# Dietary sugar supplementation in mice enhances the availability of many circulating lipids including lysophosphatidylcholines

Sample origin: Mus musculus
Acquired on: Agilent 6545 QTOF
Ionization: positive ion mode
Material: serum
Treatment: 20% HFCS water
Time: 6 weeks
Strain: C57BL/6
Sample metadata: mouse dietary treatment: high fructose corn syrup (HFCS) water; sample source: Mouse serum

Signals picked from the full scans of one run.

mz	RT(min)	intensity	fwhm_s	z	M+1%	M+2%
846.8	23.37	1.1e5	5	1	52	12
916.8	23.37	2.8e4	5	1	60	16
851.7	23.37	7.6e3	6	1	56	16
872.8	23.42	1.8e5	6	1	55	13
942.9	23.42	4.0e4	6	1	61	16
877.7	23.42	1.2e4	4	1	60	14
956.9	23.43	9.9e3	4	1	67	22
969.9	23.43	3.9e3	2	1	42	-
922.8	23.48	3.8e5	5	1	70	20
992.9	23.48	6.7e4	5	1	65	19
1006.9	23.48	1.7e4	5	1	64	-
927.7	23.49	1.5e4	6	1	60	-
948.8	23.50	2.6e5	4	1	68	18
1018.9	23.50	3.2e4	5	1	66	19
1032.9	23.50	8.8e3	5	1	73	25
975.8	23.51	4.6e3	7	1	52	-
953.8	23.52	1.1e4	5	1	61	19
834.8	23.52	2.6e3	6	1	58	19
860.8	23.56	3.9e3	6	1	61	21
903.7	23.62	8.7e3	4	1	55	17
952.8	23.62	3.9e3	3	-	-	-
898.8	23.63	1.4e5	5	1	56	-
994.9	23.63	2.7e4	5	1	65	18
968.9	23.63	2.5e4	4	1	59	-
929.8	23.63	1.0e4	4	1	63	19
1008.9	23.63	7.1e3	5	1	74	26
982.9	23.63	6.7e3	4	1	64	-
924.8	23.64	1.8e5	5	1	63	15
893.8	23.64	3.2e3	2	-	-	-
876.8	23.65	6.8e3	1	-	-	-
952.8	23.65	4.0e3	4	-	-	-
853.7	23.66	1.1e4	4	1	50	13
822.8	23.67	3.0e4	4	1	52	12
892.8	23.67	9.4e3	4	1	56	18
906.8	23.67	2.9e3	5	1	59	20
874.8	23.69	7.7e5	2	-	-	-
848.8	23.69	4.4e5	5	1	62	15
918.9	23.69	1.4e5	5	1	55	13
932.9	23.69	3.0e4	5	1	59	15
874.8	23.73	1.2e6	2	1	60	19
944.9	23.73	3.2e5	5	1	68	18
958.9	23.73	8.6e4	5	1	58	15
930.8	23.73	4.8e3	5	1	61	-
577.5	23.73	2.4e3	6	1	35	-
575.5	23.74	3.6e3	7	1	35	-
900.8	23.75	3.3e5	5	1	73	20
970.9	23.75	6.6e4	5	1	60	16
879.7	23.76	1.7e4	8	1	51	14
984.9	23.76	1.4e4	6	1	65	22
712.6	23.78	6.4e3	5	1	48	-
996.9	23.79	2.4e3	3	-	-	-
905.8	23.80	8.2e3	6	1	56	-
950.8	23.81	2.5e4	5	1	62	-
976.8	23.81	4.5e3	5	1	70	30
1020.9	23.81	3.5e3	6	1	70	-
836.8	23.84	3.8e3	6	1	54	18
862.8	23.87	1.3e4	6	1	51	-
888.8	23.88	1.1e4	4	1	53	16
952.8	23.88	6.5e3	7	1	72	-
932.9	23.88	6.2e3	6	1	57	-
726.6	23.88	4.6e3	5	1	51	14
958.9	23.89	6.0e3	5	-	-	-
971.9	23.89	1.4e4	4	-	-	-
931.8	23.89	6.4e3	4	1	59	20
926.8	23.90	8.5e4	7	1	59	-
996.9	23.90	2.5e4	5	1	66	19
1010.9	23.90	7.0e3	6	1	71	24
693.6	23.91	3.2e4	4	1	43	11
688.6	23.94	1.3e6	4	1	49	11
671.6	23.94	1.1e4	4	1	48	11
876.8	23.96	1.4e6	2	-	-	-
946.9	23.96	5.1e5	2	-	-	-
880.8	23.96	3.3e3	1	-	-	-
881.8	23.97	1.5e4	4	1	57	14
850.8	23.99	1.9e5	5	1	55	12
920.9	23.99	7.0e4	5	1	57	14
934.9	23.99	1.5e4	5	1	55	14
824.8	23.99	4.0e3	5	1	60	15
946.9	23.99	8.0e5	4	1	64	21
960.9	23.99	2.1e5	6	1	61	16
876.8	24.00	2.2e6	4	1	61	17
932.9	24.00	1.3e4	5	1	58	-
577.5	24.01	1.0e4	5	1	41	8
603.5	24.01	7.4e3	6	1	44	11
917.8	24.01	3.2e3	5	1	82	30
902.8	24.02	7.0e5	6	1	64	22
972.9	24.02	2.3e5	6	1	64	17
986.9	24.02	4.4e4	7	1	64	17
247.2	24.04	2.7e3	6	-	-	-
259.2	24.04	3.0e3	5	1	22	-
714.6	24.05	2.2e6	6	1	52	14
369.4	24.05	8.3e5	6	1	27	3
930.8	24.05	4.8e3	9	-	-	-
243.2	24.05	4.4e3	7	-	-	-
215.2	24.05	3.7e3	6	-	-	-
229.2	24.05	2.5e3	6	1	22	-
203.2	24.05	2.4e3	7	1	18	-
161.1	24.06	1.3e4	6	1	15	-
697.6	24.06	1.2e4	6	1	48	11
175.1	24.06	6.9e3	7	-	-	-
741.6	24.06	3.6e3	6	1	46	14
201.2	24.06	2.4e3	6	1	18	-
928.8	24.10	2.2e4	7	1	64	-
998.9	24.10	7.6e3	6	1	71	23
907.8	24.10	3.0e3	11	1	57	23
719.6	24.11	3.1e4	4	1	44	10
1012.9	24.11	2.3e3	6	1	77	30
702.6	24.13	2.7e4	4	1	45	10
864.8	24.13	5.5e3	2	1	64	20
954.8	24.13	2.9e3	5	1	72	-
890.8	24.14	1.5e4	4	1	52	18
916.8	24.14	3.3e3	4	1	84	-
669.6	24.14	2.5e3	2	1	44	-
664.6	24.15	6.6e4	3	1	42	8
383.4	24.15	1.9e4	6	1	26	4
369.4	24.16	8.8e5	2	-	-	-
690.6	24.18	2.0e6	2	-	-	-
728.6	24.18	3.3e4	4	1	49	11
287.3	24.18	3.8e3	2	-	-	-
165.2	24.20	3.8e3	7	-	-	-
203.2	24.21	6.8e3	6	1	17	-
261.3	24.21	2.9e3	7	1	31	-
369.4	24.22	2.5e6	6	1	27	3
175.1	24.22	1.8e4	6	1	14	11
1041.9	24.22	1.2e4	5	1	76	29
243.2	24.22	1.2e4	7	1	20	21
257.2	24.22	1.1e4	6	1	20	-
215.2	24.22	8.6e3	6	1	18	-
287.3	24.22	6.1e3	4	-	-	-
229.2	24.22	6.1e3	7	1	19	21
305.2	24.22	5.2e3	6	1	22	-
193.2	24.22	5.1e3	6	-	-	-
273.3	24.22	4.9e3	7	1	24	15
386.4	24.22	3.7e3	8	1	29	-
205.2	24.22	3.6e3	6	1	22	-
151.1	24.22	3.4e3	6	-	-	-
179.2	24.22	3.3e3	6	1	23	-
207.2	24.22	2.9e3	6	-	-	-
690.6	24.23	3.7e6	6	1	57	13
673.6	24.23	6.5e4	6	1	42	9
161.1	24.23	3.3e4	7	1	13	13
259.2	24.23	7.4e3	6	1	21	-
247.2	24.23	6.2e3	7	1	23	17
217.2	24.23	5.7e3	7	1	19	-
233.2	24.23	5.2e3	6	1	21	-
201.2	24.23	5.1e3	7	1	18	-
313.3	24.23	2.6e3	7	1	35	-
189.2	24.23	5.5e3	6	-	-	-
221.2	24.23	2.8e3	7	-	-	-
219.2	24.24	5.5e3	6	-	-	-
716.6	24.26	2.7e4	3	1	63	20
852.8	24.28	2.9e3	5	1	67	21
878.8	24.28	9.5e4	4	1	52	12
904.8	24.29	2.1e5	5	1	58	13
974.9	24.29	8.3e4	4	1	65	16
948.9	24.29	4.0e4	4	1	60	15
930.9	24.29	3.7e4	5	1	68	19
1000.9	24.29	1.2e4	5	1	67	22
962.9	24.29	8.4e3	3	1	62	20
988.9	24.30	1.8e4	5	1	65	18
695.6	24.31	1.4e4	5	1	46	-
1014.9	24.31	3.3e3	6	1	68	-
909.8	24.33	5.5e3	3	1	55	23
716.6	24.34	3.8e4	6	1	45	-
383.4	24.34	2.4e4	1	-	-	-
742.7	24.34	2.1e4	4	1	50	13
705.6	24.34	1.5e4	1	-	-	-
397.4	24.34	7.2e3	4	1	29	6
709.6	24.37	5.6e3	2	1	46	12
383.4	24.38	1.1e5	4	1	22	3
704.6	24.38	1.8e5	4	1	47	8
671.6	24.38	3.5e3	10	1	41	-
666.6	24.39	1.4e6	2	1	65	-
675.6	24.39	1.0e4	5	1	46	12
305.2	24.39	4.6e3	5	1	22	-
640.6	24.40	6.3e4	4	1	39	7
991.9	24.40	7.7e3	4	1	80	24
369.4	24.42	1.6e6	3	1	27	3
161.1	24.43	2.2e4	7	1	13	14
233.2	24.43	3.8e3	7	1	24	-
287.3	24.43	3.7e3	7	1	30	-
165.2	24.43	3.1e3	6	1	13	-
243.2	24.43	8.4e3	7	1	21	21
649.6	24.43	7.3e3	6	1	49	13
215.2	24.43	5.9e3	6	1	18	-
259.2	24.43	5.1e3	7	1	24	-
203.2	24.43	4.6e3	8	1	18	-
386.4	24.43	4.4e3	8	1	32	-
189.2	24.43	4.3e3	7	1	16	22
229.2	24.43	4.2e3	7	1	18	-
201.2	24.43	3.9e3	6	1	16	-
193.2	24.43	3.9e3	7	1	14	-
666.6	24.44	2.3e6	5	1	49	12
1017.9	24.44	4.3e4	5	1	72	21
175.1	24.44	1.2e4	7	1	15	-
257.2	24.44	7.6e3	7	1	18	-
217.2	24.44	4.0e3	8	1	19	-
219.2	24.44	3.9e3	6	1	18	-
273.3	24.44	3.1e3	7	1	28	21
247.2	24.45	4.6e3	7	1	19	18
151.1	24.45	2.6e3	7	-	-	-
205.2	24.45	2.6e3	7	1	20	-
692.6	24.51	4.9e5	8	1	54	10
958.9	24.52	3.4e3	6	1	67	-
718.7	24.53	3.9e4	5	1	47	11
397.4	24.53	2.1e4	5	1	29	4
932.9	24.53	8.1e3	5	1	65	24
1002.9	24.53	3.2e3	5	1	64	25
906.9	24.54	7.7e3	4	1	57	19
976.9	24.54	3.4e3	5	1	69	23
697.6	24.56	7.2e3	7	1	47	12
1372.2	24.57	2.9e3	4	1	106	-
383.4	24.58	1.4e4	2	-	-	-
654.6	24.62	2.5e3	5	-	-	-
680.6	24.63	6.8e4	4	1	42	9
383.4	24.63	6.0e4	4	1	24	3
685.6	24.63	2.7e3	5	1	51	15
706.7	24.67	1.1e4	5	1	51	13
890.9	24.70	5.1e3	5	1	57	18
934.9	24.70	2.7e3	5	1	57	19
960.9	24.70	2.5e3	7	1	64	23
397.4	24.71	1.2e4	5	1	32	5
864.8	24.71	4.6e3	5	1	52	17
1324.2	24.71	3.5e3	5	1	109	-
694.7	24.72	1.7e4	5	1	51	13
369.4	24.76	1.1e6	6	1	28	3
668.6	24.76	6.9e5	5	1	45	10
1020.0	24.76	1.0e5	5	1	74	22
1319.2	24.76	9.3e3	4	1	103	-
175.1	24.76	8.0e3	6	1	16	12
243.2	24.76	5.1e3	6	1	22	-
215.2	24.76	3.7e3	6	1	22	-
189.2	24.76	2.9e3	6	1	17	21
217.2	24.76	2.7e3	6	-	-	-
287.3	24.76	2.6e3	7	1	32	-
247.2	24.76	2.5e3	7	-	-	-
219.2	24.76	2.5e3	5	1	21	-
161.1	24.77	1.5e4	6	1	12	13
257.2	24.77	4.6e3	6	1	21	-
203.2	24.77	3.2e3	7	1	21	-
259.2	24.77	3.2e3	6	1	21	-
229.2	24.77	3.2e3	5	1	20	22
651.6	24.77	2.6e3	6	1	52	-
201.2	24.77	2.4e3	6	1	20	-
386.4	24.77	4.2e3	6	1	30	-
642.6	24.81	9.9e3	6	1	47	11
383.4	24.93	2.5e4	5	1	25	4
682.7	24.93	9.5e3	5	1	43	11
892.9	24.93	7.1e3	4	1	61	18
918.9	24.93	6.6e3	5	1	66	22
962.9	24.93	4.7e3	5	1	67	21
989.0	24.93	3.7e3	5	1	65	28
397.4	25.03	3.5e3	6	1	32	-
946.9	25.11	2.7e3	5	-	-	-
369.4	25.14	2.6e4	5	1	24	4
920.9	25.14	2.7e3	5	1	66	23
890.9	25.27	3.3e3	5	1	64	20
